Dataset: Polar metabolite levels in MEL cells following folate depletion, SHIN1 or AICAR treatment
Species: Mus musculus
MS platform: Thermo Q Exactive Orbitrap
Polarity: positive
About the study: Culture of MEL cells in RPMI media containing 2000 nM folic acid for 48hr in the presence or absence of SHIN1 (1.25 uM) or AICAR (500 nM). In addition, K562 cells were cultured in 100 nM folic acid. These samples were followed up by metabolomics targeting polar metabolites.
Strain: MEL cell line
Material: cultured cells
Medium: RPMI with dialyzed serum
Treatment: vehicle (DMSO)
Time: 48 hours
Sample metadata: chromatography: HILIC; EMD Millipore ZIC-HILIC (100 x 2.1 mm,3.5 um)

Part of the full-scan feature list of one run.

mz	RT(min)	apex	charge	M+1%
85.076	0.09	5.3e6	-	-
103.087	0.19	4.2e6	-	-
124.087	0.27	3.1e7	1	7
81.045	0.27	5.1e6	-	-
126.103	0.27	3.6e6	-	-
101.071	0.27	3.1e6	-	-
87.092	0.27	3.0e6	-	-
83.061	0.27	2.9e6	-	-
124.087	0.54	9.6e6	1	7
85.076	0.71	1.7e7	-	-
103.087	0.71	4.9e6	-	-
126.103	0.71	3.2e6	-	-
81.045	0.71	3.0e6	-	-
87.092	0.71	3.0e6	-	-
124.087	0.91	2.5e7	1	7
124.087	1.01	2.3e7	1	7
103.087	1.06	3.5e6	-	-
81.045	1.16	3.0e6	-	-
103.087	1.24	3.2e6	-	-
98.071	1.44	1.8e7	-	-
838.559	1.61	3.9e6	1	51
385.274	1.61	3.2e6	1	26
339.289	1.61	5.0e6	1	24
124.087	1.63	4.2e7	1	7
902.395	1.66	7.0e6	1	65
885.368	1.66	5.8e6	1	44
869.373	1.66	4.7e6	1	61
84.284	1.68	3.7e6	-	-
149.023	1.71	6.5e6	-	-
81.394	1.71	3.5e6	-	-
804.554	1.71	2.8e6	1	45
391.284	1.71	3.2e7	1	27
808.585	1.73	1.8e7	1	52
785.588	1.73	1.6e7	-	-
756.554	1.73	1.6e7	1	46
782.569	1.73	1.6e7	1	49
806.570	1.73	1.2e7	1	50
810.600	1.73	9.8e6	-	-
832.585	1.73	9.1e6	1	58
780.554	1.73	8.8e6	1	44
834.600	1.73	7.7e6	1	48
766.537	1.73	6.4e6	1	51
84.285	1.73	5.4e6	-	-
768.590	1.73	4.6e6	-	-
754.538	1.73	3.7e6	1	51
794.604	1.73	3.4e6	1	53
742.575	1.73	3.1e6	-	-
764.521	1.73	2.9e6	1	63
740.523	1.75	4.1e6	-	-
87.399	1.75	3.8e6	-	-
760.584	1.80	1.6e8	1	43
732.554	1.80	1.5e8	1	44
758.569	1.80	1.4e8	1	46
786.600	1.80	1.2e8	1	50
730.539	1.80	3.6e7	1	46
784.585	1.80	3.4e7	-	-
704.523	1.80	3.2e7	1	46
718.574	1.80	3.1e7	1	43
744.591	1.80	2.1e7	1	51
706.538	1.80	1.6e7	1	39
772.621	1.80	1.5e7	1	49
746.570	1.80	1.5e7	1	42
361.222	1.80	1.2e7	1	18
772.584	1.80	1.1e7	1	61
678.507	1.80	8.5e6	1	40
770.605	1.80	8.1e6	1	50
81.394	1.80	7.7e6	-	-
744.554	1.80	7.3e6	1	48
84.509	1.80	7.2e6	-	-
391.342	1.80	6.7e6	1	22
378.249	1.80	6.4e6	1	19
718.539	1.80	6.1e6	1	47
776.581	1.80	5.4e6	-	-
811.604	1.80	4.5e6	-	-
812.615	1.80	4.4e6	1	43
716.559	1.80	3.5e6	1	50
81.506	1.80	3.2e6	-	-
84.620	1.80	3.1e6	-	-
692.558	1.80	2.9e6	1	45
84.396	1.80	2.9e6	-	-
408.368	1.81	7.3e6	1	26
393.286	1.83	1.3e8	1	23
376.259	1.83	3.6e7	1	22
814.632	1.83	4.8e6	1	48
352.160	1.83	4.3e6	1	19
124.087	1.87	4.6e7	-	-
159.065	1.90	8.2e6	1	7
236.113	1.92	1.5e7	1	10
732.587	1.95	2.9e6	-	-
522.356	1.95	9.4e6	1	28
524.372	1.95	5.2e6	1	31
746.606	1.97	3.7e7	1	48
228.196	1.97	4.7e6	1	16
774.635	1.97	4.5e6	-	-
703.575	1.97	3.8e6	1	34
211.072	1.99	5.5e6	-	-
297.217	1.99	3.1e6	1	21
238.092	2.02	6.9e7	1	9
221.066	2.02	3.4e7	1	9
86.097	2.02	1.2e7	-	-
